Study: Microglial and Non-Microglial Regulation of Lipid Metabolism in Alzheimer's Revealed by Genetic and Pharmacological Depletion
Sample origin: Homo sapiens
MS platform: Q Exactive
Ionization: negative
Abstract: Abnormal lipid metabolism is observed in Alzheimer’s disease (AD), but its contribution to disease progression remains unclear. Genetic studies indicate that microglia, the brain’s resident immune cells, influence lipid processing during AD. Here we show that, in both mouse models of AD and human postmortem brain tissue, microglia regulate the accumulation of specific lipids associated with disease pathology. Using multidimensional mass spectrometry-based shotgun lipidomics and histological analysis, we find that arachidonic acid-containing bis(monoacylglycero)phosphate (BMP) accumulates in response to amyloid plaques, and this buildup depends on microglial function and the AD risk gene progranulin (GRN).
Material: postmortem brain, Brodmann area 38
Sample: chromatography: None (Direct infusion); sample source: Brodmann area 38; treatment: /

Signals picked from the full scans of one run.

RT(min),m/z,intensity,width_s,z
2.49,773.547,1.9e5,4,-
2.51,792.547,2.8e5,7,-
2.52,748.479,5.7e5,19,-
2.56,728.506,3.1e5,9,-
2.59,699.973,2.9e5,14,-
2.61,810.556,3.9e5,7,-
2.61,851.556,3.4e5,35,-
2.61,780.523,2.1e5,10,-
2.61,603.507,1.9e5,9,-
2.61,835.483,1.7e5,9,-
2.61,879.599,1.7e5,3,-
2.62,930.626,2.0e5,29,-
2.62,834.488,1.7e5,3,-
2.62,812.573,1.7e5,13,-
2.65,748.470,3.4e5,9,-
2.68,720.512,2.2e5,6,1
2.68,711.431,2.0e5,12,-
2.68,576.442,1.8e5,9,-
2.71,841.568,2.7e5,4,-
2.73,686.470,5.1e6,2,1
2.73,790.530,4.6e6,2,1
2.73,766.532,3.8e6,2,1
2.73,750.537,3.1e6,2,1
2.73,774.537,3.0e6,2,1
2.73,778.569,1.8e6,2,1
2.73,794.563,1.4e6,2,1
2.73,748.520,1.3e6,2,1
2.73,776.554,1.1e6,2,1
2.73,726.537,1.0e6,2,1
2.73,762.500,9.9e5,2,1
2.73,746.506,9.7e5,2,-
2.73,700.521,7.3e5,2,1
2.73,764.517,6.3e5,2,1
2.73,772.521,5.6e5,2,-
2.73,753.487,5.1e5,3,2
2.73,742.532,4.6e5,2,1
2.73,810.557,4.5e5,8,-
2.73,744.548,4.3e5,3,-
2.73,797.044,4.2e5,4,2
2.73,716.517,3.0e5,3,-
2.73,856.502,2.4e5,2,-
2.73,752.553,2.4e5,2,1
2.73,728.554,2.2e5,3,1
2.73,673.475,2.2e5,18,-
2.73,783.532,1.9e5,4,-
2.73,760.543,1.6e5,6,-
2.74,773.549,1.7e5,3,-
2.76,698.965,2.1e5,5,-
2.80,748.480,6.2e5,5,-
2.80,835.483,1.7e5,5,-
2.81,678.459,2.2e5,12,-
2.84,790.530,4.3e6,3,1
2.84,766.532,3.8e6,3,1
2.84,750.537,3.2e6,3,1
2.84,774.537,3.1e6,3,-
2.84,776.553,1.1e6,3,1
2.84,726.537,1.1e6,3,1
2.84,762.500,9.4e5,4,-
2.84,779.571,9.4e5,3,-
2.84,746.506,8.8e5,3,-
2.84,764.517,7.0e5,3,-
2.84,753.487,5.8e5,3,1
2.84,796.540,5.5e5,4,2
2.84,772.521,5.2e5,4,-
2.84,742.532,5.0e5,4,1
2.84,688.476,4.7e5,4,-
2.84,744.548,4.7e5,3,-
2.84,716.517,4.5e5,3,1
2.84,722.507,3.8e5,3,1
2.84,675.442,3.7e5,3,-
2.84,752.553,3.5e5,3,-
2.84,728.554,3.1e5,3,1
2.84,701.525,2.7e5,3,-
2.84,587.912,2.6e5,3,-
2.84,773.548,1.8e5,4,-
2.85,810.556,4.8e5,8,-
2.85,730.496,4.5e5,5,-
2.85,793.495,1.9e5,2,-
2.85,818.561,1.8e5,3,1
2.85,607.380,1.7e5,9,-
2.90,700.521,4.5e5,3,-
2.90,745.551,1.8e5,6,-
2.91,790.529,2.5e6,2,-
2.91,753.487,4.5e5,5,2
2.91,810.557,4.4e5,10,-
2.91,777.557,4.3e5,2,-
2.91,749.525,4.2e5,2,-
2.91,716.517,2.8e5,2,-
2.91,765.520,2.6e5,3,-
2.91,783.532,2.1e5,8,-
2.92,972.825,2.4e5,16,-
2.95,762.500,5.6e5,8,-
2.96,834.479,2.7e5,8,-
2.96,605.867,1.7e5,9,-
2.97,790.546,2.3e6,8,-
2.97,600.507,1.4e6,5,1
2.97,724.479,1.4e6,3,-
2.97,820.505,8.6e5,16,-
2.97,794.540,6.6e5,9,-
2.97,710.426,4.8e5,8,-
2.97,752.003,3.3e5,3,2
2.97,892.525,3.1e5,9,1
2.97,714.996,2.5e5,3,-
2.97,819.530,2.4e5,5,-
2.97,606.875,2.3e5,3,1
2.97,700.478,2.2e5,9,-
2.97,683.587,2.2e5,3,-
2.97,974.779,2.1e5,3,-
2.97,847.524,2.0e5,11,-
2.97,885.586,2.0e5,10,-
2.97,678.458,1.9e5,9,-
2.97,698.464,1.8e5,8,-
2.97,934.656,1.8e5,7,1
2.97,678.398,1.8e5,13,-
2.97,879.599,1.8e5,12,-
2.97,855.493,1.8e5,5,-
2.97,850.514,1.8e5,10,-
2.97,764.004,1.7e5,2,-
2.97,770.499,1.7e5,10,-
2.97,592.860,1.6e5,9,-
2.97,594.374,3.6e5,3,-
2.97,722.966,2.6e5,5,-
2.97,581.366,2.2e5,5,1
2.97,781.512,1.8e5,17,-
2.97,816.525,1.8e5,5,-
3.03,761.989,5.5e5,2,-
3.03,768.524,2.1e5,10,-
3.03,565.533,1.8e5,3,-
3.07,659.941,4.2e5,3,-
3.07,642.940,4.0e5,7,-
3.07,709.937,3.1e5,5,-
3.07,675.934,2.9e5,3,-
3.07,725.931,2.2e5,8,-
3.07,593.867,2.1e5,8,-
3.08,609.944,4.9e5,9,-
3.08,810.557,4.2e5,16,-
3.08,592.943,3.8e5,9,-
3.08,742.933,3.6e5,7,-
3.08,576.948,3.4e5,3,-
3.08,734.966,2.7e5,3,-
3.08,576.442,2.7e5,2,-
3.08,625.938,2.7e5,6,-
3.08,892.922,2.3e5,6,-
3.08,908.916,2.2e5,10,-
3.08,875.921,2.2e5,5,-
3.08,901.618,2.2e5,2,-
3.08,603.507,2.1e5,3,-
3.08,722.446,2.0e5,2,-
3.08,826.932,2.0e5,3,-
3.08,721.496,2.0e5,4,-
3.08,925.917,2.0e5,10,-
3.08,843.510,1.9e5,4,-
3.08,835.483,1.8e5,8,-
3.08,776.430,1.7e5,6,-
3.08,560.449,1.6e5,6,-
3.11,834.480,3.6e5,10,-
3.11,692.936,3.6e5,6,-
3.11,775.928,3.0e5,7,-
3.11,792.929,3.0e5,8,-
3.11,825.925,2.6e5,9,-
3.11,842.925,2.6e5,4,-
3.11,874.600,2.2e5,5,-
3.11,678.458,2.1e5,3,-
3.11,858.920,1.9e5,5,-
3.11,885.587,1.8e5,11,-
3.11,667.938,1.6e5,3,-
3.12,559.947,4.8e5,9,-
3.12,841.570,3.5e5,23,-
3.12,792.548,3.3e5,3,-
3.12,759.933,2.3e5,4,-
3.12,626.945,1.7e5,3,-
3.12,676.942,1.7e5,7,-
3.12,758.491,1.7e5,3,1
3.18,753.989,3.2e5,4,2
3.19,790.529,2.1e6,5,-
3.19,797.044,2.8e5,7,-
3.20,675.441,1.8e5,5,-
3.22,795.512,3.4e5,3,-
3.22,972.825,2.3e5,3,-
3.22,784.507,2.0e5,9,-
3.22,889.553,1.8e5,8,-
3.24,753.487,3.9e5,3,2
3.26,735.974,5.9e5,3,-
3.26,851.556,3.3e5,4,-
3.26,710.966,3.3e5,4,-
3.26,791.548,3.0e5,9,-
3.26,620.915,2.9e5,3,-
3.26,768.524,2.5e5,6,-
3.26,892.525,2.4e5,4,-
3.26,885.495,1.6e5,4,-
3.27,710.427,4.2e5,4,-
3.27,780.524,2.2e5,7,-
3.31,749.525,3.9e5,7,-
3.31,742.532,3.4e5,3,1
3.31,753.488,3.0e5,2,-
3.34,810.557,3.5e5,3,-
3.37,776.554,8.4e5,8,1
3.37,795.566,5.1e5,8,-
3.37,805.514,4.7e5,4,-
3.37,810.556,4.5e5,9,-
